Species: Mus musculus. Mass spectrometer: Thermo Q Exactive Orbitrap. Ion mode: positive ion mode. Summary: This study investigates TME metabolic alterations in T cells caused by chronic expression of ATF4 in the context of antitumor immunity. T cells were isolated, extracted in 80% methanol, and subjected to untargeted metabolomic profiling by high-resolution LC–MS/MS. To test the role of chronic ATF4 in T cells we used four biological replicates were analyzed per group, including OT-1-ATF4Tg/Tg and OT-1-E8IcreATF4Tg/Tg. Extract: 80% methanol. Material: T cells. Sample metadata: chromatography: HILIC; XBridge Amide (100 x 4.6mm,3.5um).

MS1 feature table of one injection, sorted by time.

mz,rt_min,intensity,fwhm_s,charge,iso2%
153.138,8.36,3.1e4,25,-,-
190.127,8.36,2.8e4,25,-,-
342.180,8.36,2.5e4,22,-,-
328.222,8.36,1.9e4,17,-,-
297.228,8.39,3.9e4,9,-,-
259.892,8.39,3.5e4,10,-,-
69.045,8.42,1.2e5,274,-,-
173.171,8.42,6.3e4,10,-,-
332.956,8.42,5.3e4,30,-,-
143.118,8.42,5.3e4,12,-,-
205.118,8.42,2.8e4,25,-,-
126.016,8.45,1.5e5,22,-,-
146.159,8.45,9.0e4,24,-,-
113.071,8.45,6.5e4,279,-,-
295.000,8.45,6.0e4,22,-,-
341.279,8.45,4.9e4,22,-,-
245.233,8.45,4.5e4,46,-,-
146.173,8.45,4.0e4,25,-,-
246.206,8.45,3.6e4,10,-,-
134.071,8.45,3.6e4,66,-,-
190.097,8.45,3.5e4,110,-,-
194.117,8.48,4.1e5,68,-,-
273.018,8.48,1.7e5,22,-,-
162.112,8.48,1.2e5,29,-,-
130.097,8.48,1.2e5,13,-,-
310.974,8.48,1.1e5,19,-,-
435.988,8.48,8.3e4,25,-,-
244.215,8.48,7.9e4,29,-,-
182.190,8.48,7.1e4,262,-,-
116.106,8.48,5.3e4,32,-,-
211.012,8.48,4.5e4,29,-,-
393.172,8.48,4.5e4,41,-,-
326.948,8.48,4.4e4,25,-,-
126.066,8.48,4.1e4,107,-,-
157.170,8.48,4.0e4,25,-,-
166.093,8.48,3.9e4,15,-,-
416.003,8.48,3.7e4,15,-,-
165.055,8.48,3.7e4,13,-,-
126.011,8.48,3.5e4,17,-,-
457.970,8.48,3.2e4,10,-,-
85.084,8.48,2.9e4,164,-,-
159.076,8.48,2.9e4,31,-,-
414.006,8.51,1.7e5,22,-,-
148.097,8.51,1.5e5,25,-,-
215.223,8.51,1.0e5,31,-,-
112.112,8.51,8.3e4,63,-,-
140.143,8.51,5.5e4,12,-,-
97.076,8.51,5.2e4,134,-,-
164.981,8.51,4.8e4,22,-,-
149.007,8.51,4.6e4,25,-,-
231.218,8.51,3.9e4,34,-,-
242.186,8.51,3.2e4,10,-,-
231.124,8.51,3.1e4,46,-,-
245.149,8.51,2.7e4,8,-,-
170.129,8.51,2.6e4,80,-,-
230.186,8.51,2.6e4,19,-,-
393.285,8.53,5.2e5,20,-,-
129.139,8.53,4.7e5,42,1,-
364.120,8.53,2.5e5,10,-,-
104.107,8.53,1.8e5,22,-,-
132.084,8.53,1.1e5,46,-,-
126.005,8.53,9.2e4,20,-,-
297.158,8.53,8.5e4,10,-,-
414.214,8.53,8.4e4,20,-,-
146.160,8.53,8.1e4,36,-,-
489.135,8.53,8.0e4,10,-,-
138.055,8.53,7.1e4,20,-,-
435.315,8.53,6.9e4,27,-,-
73.076,8.53,5.3e4,12,-,-
213.207,8.53,5.3e4,66,-,-
356.184,8.53,4.8e4,7,-,-
96.056,8.53,4.4e4,104,-,-
626.077,8.53,3.6e4,13,-,-
142.086,8.53,3.5e4,182,-,-
204.133,8.53,3.4e4,12,-,-
195.076,8.53,3.1e4,184,-,-
261.087,8.56,4.7e5,10,-,-
190.107,8.56,1.5e5,20,-,-
146.159,8.56,9.9e4,20,-,-
239.093,8.56,6.7e4,7,-,-
511.116,8.56,4.8e4,7,-,-
74.071,8.56,4.7e4,8,-,-
527.090,8.56,4.5e4,7,-,-
614.148,8.56,4.2e4,7,-,-
222.112,8.56,4.0e4,37,-,-
216.123,8.56,2.8e4,15,-,-
186.054,8.56,2.6e4,13,-,-
141.066,8.59,5.3e5,20,-,-
229.227,8.59,4.4e5,13,1,-
354.168,8.59,3.1e5,8,-,-
236.149,8.59,2.6e5,24,-,-
147.162,8.59,1.4e5,42,-,-
225.207,8.59,1.1e5,39,-,-
116.065,8.59,1.1e5,7,-,-
243.101,8.59,1.0e5,20,-,-
269.186,8.59,9.2e4,20,-,-
146.170,8.59,7.6e4,37,-,-
126.031,8.59,5.5e4,20,-,-
313.248,8.59,5.4e4,17,-,-
451.962,8.59,4.7e4,22,-,-
246.022,8.59,3.7e4,22,-,-
129.102,8.62,3.3e5,204,-,-
398.032,8.62,1.9e5,22,-,-
127.019,8.62,1.3e5,22,-,-
394.289,8.62,1.0e5,15,-,-
501.065,8.62,8.5e4,19,-,-
184.133,8.62,8.0e4,19,-,-
126.014,8.62,6.8e4,17,-,-
229.191,8.62,5.7e4,13,-,-
420.015,8.62,5.6e4,15,-,-
200.128,8.62,3.5e4,17,-,-
144.046,8.62,3.1e4,20,-,-
88.076,8.65,4.2e5,193,-,-
376.050,8.65,3.5e5,20,-,-
127.021,8.65,2.9e5,24,-,-
393.077,8.65,1.3e5,20,-,-
257.116,8.65,1.2e5,20,-,-
539.021,8.65,1.1e5,20,-,-
518.092,8.65,9.8e4,19,-,-
165.973,8.65,6.0e4,22,-,-
773.073,8.65,4.8e4,13,-,-
378.046,8.65,4.8e4,17,-,-
144.048,8.65,3.4e4,19,-,-
201.087,8.65,3.3e4,10,-,-
126.027,8.67,2.8e5,24,1,104
126.028,8.67,1.3e5,22,-,-
108.011,8.67,1.0e5,22,-,-
153.102,8.67,7.6e4,281,-,-
126.029,8.67,7.0e4,20,-,-
149.999,8.67,6.7e4,25,-,-
616.128,8.67,6.6e4,7,-,-
126.013,8.67,5.4e4,17,-,-
185.059,8.67,4.6e4,24,-,-
132.143,8.67,3.3e4,22,-,-
271.165,8.67,2.8e4,15,-,-
237.123,8.67,2.8e4,12,-,-
294.154,8.67,2.8e4,58,-,-
126.026,8.70,2.5e5,22,-,-
157.097,8.70,2.4e5,24,-,-
189.030,8.70,1.9e5,25,-,-
126.038,8.70,9.3e4,12,-,-
121.065,8.70,7.8e4,274,-,-
196.133,8.70,4.0e4,190,-,-
142.069,8.70,3.9e4,19,-,-
140.082,8.70,3.7e4,237,-,-
366.099,8.70,3.6e4,10,-,-
122.063,8.70,3.2e4,30,-,-
132.097,8.73,3.7e5,73,-,-
434.311,8.73,1.9e5,8,-,-
491.322,8.73,1.4e5,25,1,-
165.976,8.73,1.4e5,24,-,-
491.114,8.73,1.1e5,12,-,-
523.047,8.73,9.0e4,20,-,-
132.119,8.73,8.8e4,34,-,-
116.084,8.73,8.5e4,19,-,-
529.070,8.73,7.1e4,12,-,-
288.992,8.73,6.2e4,24,-,-
404.055,8.73,4.9e4,12,-,-
116.037,8.73,4.5e4,17,-,-
125.984,8.73,4.2e4,13,-,-
156.138,8.73,2.6e4,22,-,-
116.066,8.76,3.7e5,15,-,-
116.067,8.76,2.9e5,15,-,-
117.068,8.76,2.0e5,20,-,-
164.092,8.76,1.4e5,187,-,-
388.081,8.76,8.1e4,13,-,-
513.095,8.76,7.1e4,12,-,-
248.149,8.76,5.5e4,24,-,-
60.064,8.76,4.1e4,22,-,-
202.143,8.76,3.5e4,32,-,-
185.960,8.79,3.8e5,34,-,-
247.057,8.79,3.1e5,19,-,-
201.933,8.79,2.4e5,32,-,-
169.986,8.79,1.5e5,30,-,-
174.123,8.79,1.4e5,17,-,-
299.232,8.79,1.0e5,25,1,-
426.037,8.79,5.2e4,10,-,-
205.068,8.79,5.0e4,14,-,-
172.133,8.79,3.8e4,164,-,-
308.217,8.79,3.7e4,32,-,-
148.115,8.79,3.6e4,117,-,-
396.413,8.79,3.2e4,17,-,-
289.186,8.79,2.7e4,19,-,-
169.061,8.79,2.7e4,56,-,-
116.076,8.81,1.6e5,24,-,-
410.062,8.81,5.4e4,8,-,-
348.929,8.81,5.0e4,14,-,-
126.091,8.81,2.4e4,10,-,-
176.008,8.87,5.0e5,15,-,-
116.075,8.87,4.9e5,20,1,6
231.133,8.87,4.3e5,19,1,-
160.034,8.87,3.0e5,15,-,-
116.055,8.87,9.6e4,19,-,-
166.093,8.87,4.6e4,27,-,-
259.892,8.87,3.8e4,7,-,-
126.066,8.87,3.4e4,161,-,-
193.980,8.87,2.8e4,10,-,-
116.066,8.90,3.4e5,7,-,-
191.982,8.90,1.8e5,15,-,-
116.056,8.90,5.3e4,14,-,-
